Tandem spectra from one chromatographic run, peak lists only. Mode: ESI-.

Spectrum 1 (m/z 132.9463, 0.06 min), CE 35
Vs [over 60%]: 59.0134. S [25 to 60%]: 53.9564, 51.9753. M [5 to 25%]: 63.0206.

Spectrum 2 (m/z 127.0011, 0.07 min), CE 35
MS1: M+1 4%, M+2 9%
Vs [over 60%]: 59.0135. M [5 to 25%]: 81.3856, 68.9954, 115.5227, 111.9493, 116.8284, 73.5099, 51.0933.

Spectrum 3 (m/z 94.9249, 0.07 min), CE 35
Vs [over 60%]: 55.1880, 62.9872, 84.2197, 53.4005, 69.3586, 92.4782, 80.8689.

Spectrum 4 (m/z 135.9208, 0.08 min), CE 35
Vs [over 60%]: 61.9879. S [25 to 60%]: 60.0189, 68.0420, 104.0314. M [5 to 25%]: 106.0275.

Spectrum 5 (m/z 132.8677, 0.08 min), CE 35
Vs [over 60%]: 132.8674. S [25 to 60%]: 59.0133. M [5 to 25%]: 67.9817, 88.0619.

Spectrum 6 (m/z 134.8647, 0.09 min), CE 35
Vs [over 60%]: 134.8648. M [5 to 25%]: 59.0134, 107.0497, 99.9255, 57.9118, 71.9408, 61.9576.

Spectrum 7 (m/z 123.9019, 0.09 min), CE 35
Vs [over 60%]: 123.9015. S [25 to 60%]: 85.8541, 89.4900, 119.4119, 56.2819, 96.8191, 95.7698.

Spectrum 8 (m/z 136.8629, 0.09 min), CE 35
Vs [over 60%]: 136.8623. S [25 to 60%]: 61.9879, 93.0450, 59.0135, 117.9969, 84.0847, 93.0339. M [5 to 25%]: 63.0155, 66.0791.

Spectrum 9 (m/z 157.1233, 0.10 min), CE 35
Vs [over 60%]: 59.0135.

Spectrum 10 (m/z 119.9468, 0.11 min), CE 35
Vs [over 60%]: 59.0135. M [5 to 25%]: 60.0169.

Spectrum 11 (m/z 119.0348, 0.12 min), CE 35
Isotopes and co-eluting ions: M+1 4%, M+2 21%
Vs [over 60%]: 59.0135.

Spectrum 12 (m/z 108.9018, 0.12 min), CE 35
Vs [over 60%]: 66.5854, 70.1219, 57.2275, 75.8761, 55.8337, 56.0357.

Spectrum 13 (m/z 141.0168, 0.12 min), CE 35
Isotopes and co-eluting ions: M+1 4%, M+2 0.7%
Vs [over 60%]: 59.0135.

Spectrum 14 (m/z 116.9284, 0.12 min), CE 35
Vs [over 60%]: 99.9254, 116.9282. S [25 to 60%]: 59.0134. M [5 to 25%]: 73.0292, 84.8890.

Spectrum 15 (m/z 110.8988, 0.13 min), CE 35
Vs [over 60%]: 87.8922, 63.0423, 57.0588, 98.8533, 103.0740, 74.0188.

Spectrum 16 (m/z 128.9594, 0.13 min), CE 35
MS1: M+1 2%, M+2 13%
Vs [over 60%]: 104.6316, 50.0375, 83.7075, 60.3331, 110.6298, 115.2107.

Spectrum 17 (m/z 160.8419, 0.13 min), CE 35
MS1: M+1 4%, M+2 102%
Vs [over 60%]: 160.8418. S [25 to 60%]: 59.0134. M [5 to 25%]: 153.0067, 74.9148, 70.0205.

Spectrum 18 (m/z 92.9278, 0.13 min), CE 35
Vs [over 60%]: 65.0140, 64.0062, 65.9980, 63.0075.

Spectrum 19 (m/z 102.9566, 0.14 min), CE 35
Vs [over 60%]: 59.0133, 62.6012, 52.5807, 100.9574, 91.0997, 58.7005, 56.6472, 89.7182. S [25 to 60%]: 100.7953, 64.8755, 95.6087, 86.6668.

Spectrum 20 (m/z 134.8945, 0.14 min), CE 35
Vs [over 60%]: 59.0134. S [25 to 60%]: 134.8938.

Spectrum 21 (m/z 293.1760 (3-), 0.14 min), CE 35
Vs [over 60%]: 221.1546, 236.1050. S [25 to 60%]: 220.1461. M [5 to 25%]: 110.8983, 293.1789, 442.3496, 150.0024, 93.2766, 114.8383, 61.6452, 141.5673, 648.3903, 169.9822, 122.3098, 446.6689, 110.4744, 110.6828, 184.6432, 120.6783, 61.4233, 105.0271.

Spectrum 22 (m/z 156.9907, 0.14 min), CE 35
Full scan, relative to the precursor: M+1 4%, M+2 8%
Vs [over 60%]: 59.0135.

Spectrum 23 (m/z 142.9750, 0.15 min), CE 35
Vs [over 60%]: 59.0135.

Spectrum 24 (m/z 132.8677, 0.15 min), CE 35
Vs [over 60%]: 132.8674. S [25 to 60%]: 59.0134. M [5 to 25%]: 93.0297, 97.9241, 85.9243, 79.1064, 57.8925.

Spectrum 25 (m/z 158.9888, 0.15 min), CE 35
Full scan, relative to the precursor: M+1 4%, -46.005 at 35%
Vs [over 60%]: 59.0135. W [up to 5%]: 61.0176, 60.0167.

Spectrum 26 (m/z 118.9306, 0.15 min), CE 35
Vs [over 60%]: 59.0135.

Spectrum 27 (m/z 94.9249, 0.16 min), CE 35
Vs [over 60%]: 76.9697, 73.2258. S [25 to 60%]: 81.7839, 69.7966, 72.5419, 53.5847, 55.4823, 56.9813.

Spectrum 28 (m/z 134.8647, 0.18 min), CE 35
Vs [over 60%]: 134.8651. S [25 to 60%]: 59.0134. M [5 to 25%]: 107.0497, 95.0307.

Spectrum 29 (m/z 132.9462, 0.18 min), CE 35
Vs [over 60%]: 59.0136. M [5 to 25%]: 92.9049, 128.0840, 66.0065.

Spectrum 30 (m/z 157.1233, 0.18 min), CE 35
Vs [over 60%]: 59.0135.

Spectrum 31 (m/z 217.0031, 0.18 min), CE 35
Vs [over 60%]: 59.0135. M [5 to 25%]: 174.9921, 157.1225, 122.9898.

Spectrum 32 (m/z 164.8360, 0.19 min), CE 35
Vs [over 60%]: 164.8356. S [25 to 60%]: 121.0289, 68.9254, 52.0752. M [5 to 25%]: 68.9063, 68.0258.

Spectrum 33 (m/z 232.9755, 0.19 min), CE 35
Vs [over 60%]: 59.0135. M [5 to 25%]: 154.9466, 172.9569, 161.0602, 205.1592, 204.9128.

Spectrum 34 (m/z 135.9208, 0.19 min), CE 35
Vs [over 60%]: 61.9879. M [5 to 25%]: 75.8910, 129.1023, 71.0374.

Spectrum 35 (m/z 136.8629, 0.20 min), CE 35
Vs [over 60%]: 136.8621, 93.0341. S [25 to 60%]: 61.9879, 67.0154, 93.8891, 117.0416, 67.0659.

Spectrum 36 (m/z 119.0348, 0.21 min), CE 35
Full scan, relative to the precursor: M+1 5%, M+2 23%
Vs [over 60%]: 59.0135.

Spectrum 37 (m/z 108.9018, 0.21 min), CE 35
Vs [over 60%]: 51.2978, 52.7013, 83.7571, 74.9426, 66.1271, 76.0353, 83.9869, 77.6481, 66.7659.

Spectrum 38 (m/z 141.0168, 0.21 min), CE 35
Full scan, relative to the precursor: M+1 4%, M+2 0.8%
Vs [over 60%]: 59.0135.

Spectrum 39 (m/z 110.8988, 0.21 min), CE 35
Vs [over 60%]: 55.6059, 50.5801, 87.5853, 63.2429, 50.8907, 52.8777, 91.6498, 51.1049.

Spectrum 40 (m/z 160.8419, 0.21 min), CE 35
Vs [over 60%]: 160.8416. M [5 to 25%]: 59.0135, 60.0167, 155.8218, 81.9594, 147.0283.

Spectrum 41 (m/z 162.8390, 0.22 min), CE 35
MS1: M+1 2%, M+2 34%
Vs [over 60%]: 162.8386. M [5 to 25%]: 61.9879, 119.0860, 72.0835.

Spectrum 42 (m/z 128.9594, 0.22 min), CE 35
Vs [over 60%]: 75.7519, 68.5958, 98.8343, 93.7842, 68.5937, 55.7871, 82.7578, 111.3666, 59.2719, 91.7012, 82.1178, 93.8511, 99.7017.

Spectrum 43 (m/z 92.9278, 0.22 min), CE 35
Vs [over 60%]: 59.0133, 65.0142. S [25 to 60%]: 75.9249, 89.9651.

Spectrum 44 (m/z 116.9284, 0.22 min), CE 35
Vs [over 60%]: 99.9256, 116.9279. S [25 to 60%]: 59.0134. M [5 to 25%]: 98.0566, 80.9287, 74.0735.

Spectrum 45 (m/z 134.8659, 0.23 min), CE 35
Vs [over 60%]: 134.8650. S [25 to 60%]: 59.0135. M [5 to 25%]: 107.0498, 114.9106.

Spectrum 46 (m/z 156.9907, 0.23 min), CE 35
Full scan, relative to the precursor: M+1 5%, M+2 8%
Vs [over 60%]: 59.0135.

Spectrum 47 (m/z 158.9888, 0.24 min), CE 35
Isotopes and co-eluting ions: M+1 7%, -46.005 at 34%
Vs [over 60%]: 59.0135. W [up to 5%]: 61.0176, 60.0168.

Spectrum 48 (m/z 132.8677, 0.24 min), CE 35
Vs [over 60%]: 132.8675, 59.0134. M [5 to 25%]: 92.9642, 97.8722.

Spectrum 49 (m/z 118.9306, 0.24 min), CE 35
Vs [over 60%]: 59.0135.

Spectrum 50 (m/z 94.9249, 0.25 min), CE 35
Vs [over 60%]: 68.4862, 58.0676, 69.0378, 56.5045.

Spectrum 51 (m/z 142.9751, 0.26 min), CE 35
Vs [over 60%]: 59.0135.

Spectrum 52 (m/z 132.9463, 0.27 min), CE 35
Vs [over 60%]: 59.0134. S [25 to 60%]: 50.9265. M [5 to 25%]: 63.3263, 84.2868, 67.2517, 51.2379.

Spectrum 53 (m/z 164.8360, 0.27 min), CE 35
Vs [over 60%]: 164.8356. S [25 to 60%]: 121.0288, 52.0324, 67.0742.

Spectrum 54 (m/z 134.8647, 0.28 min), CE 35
Vs [over 60%]: 134.8650. M [5 to 25%]: 107.0495, 72.9173, 104.8934, 82.0252.

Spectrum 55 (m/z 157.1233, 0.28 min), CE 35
Vs [over 60%]: 59.0135.

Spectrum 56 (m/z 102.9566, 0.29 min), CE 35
Vs [over 60%]: 59.0134. S [25 to 60%]: 53.4138, 56.7738, 55.9636.

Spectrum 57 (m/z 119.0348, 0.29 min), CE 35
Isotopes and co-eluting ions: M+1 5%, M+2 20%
Vs [over 60%]: 59.0135.

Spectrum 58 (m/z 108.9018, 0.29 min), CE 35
Vs [over 60%]: 108.9014, 66.2701, 68.8504, 72.8239, 53.2112, 91.1905, 50.4035, 86.2854, 59.4526, 79.7718.

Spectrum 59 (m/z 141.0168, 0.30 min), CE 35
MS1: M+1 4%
Vs [over 60%]: 59.0135.

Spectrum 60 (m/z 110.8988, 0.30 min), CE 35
Vs [over 60%]: 53.2135, 97.5817, 81.8067, 82.5721, 71.6086, 57.0077, 65.3679, 76.3966.

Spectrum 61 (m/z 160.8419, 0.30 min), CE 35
Vs [over 60%]: 160.8416. M [5 to 25%]: 59.0133, 75.9568, 87.0470.

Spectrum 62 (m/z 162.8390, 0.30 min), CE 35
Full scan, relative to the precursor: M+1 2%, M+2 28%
Vs [over 60%]: 162.8388. M [5 to 25%]: 61.9879, 150.9237, 137.1120, 153.0402, 50.0133.

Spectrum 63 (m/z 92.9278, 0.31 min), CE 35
Vs [over 60%]: 59.0134, 86.4090, 56.8954, 53.3574, 61.4543, 65.9379, 76.2189, 50.6579, 59.1951, 50.6592.

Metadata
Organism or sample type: Vibrio cholerae
Mass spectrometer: Thermo Fusion Orbitrap
This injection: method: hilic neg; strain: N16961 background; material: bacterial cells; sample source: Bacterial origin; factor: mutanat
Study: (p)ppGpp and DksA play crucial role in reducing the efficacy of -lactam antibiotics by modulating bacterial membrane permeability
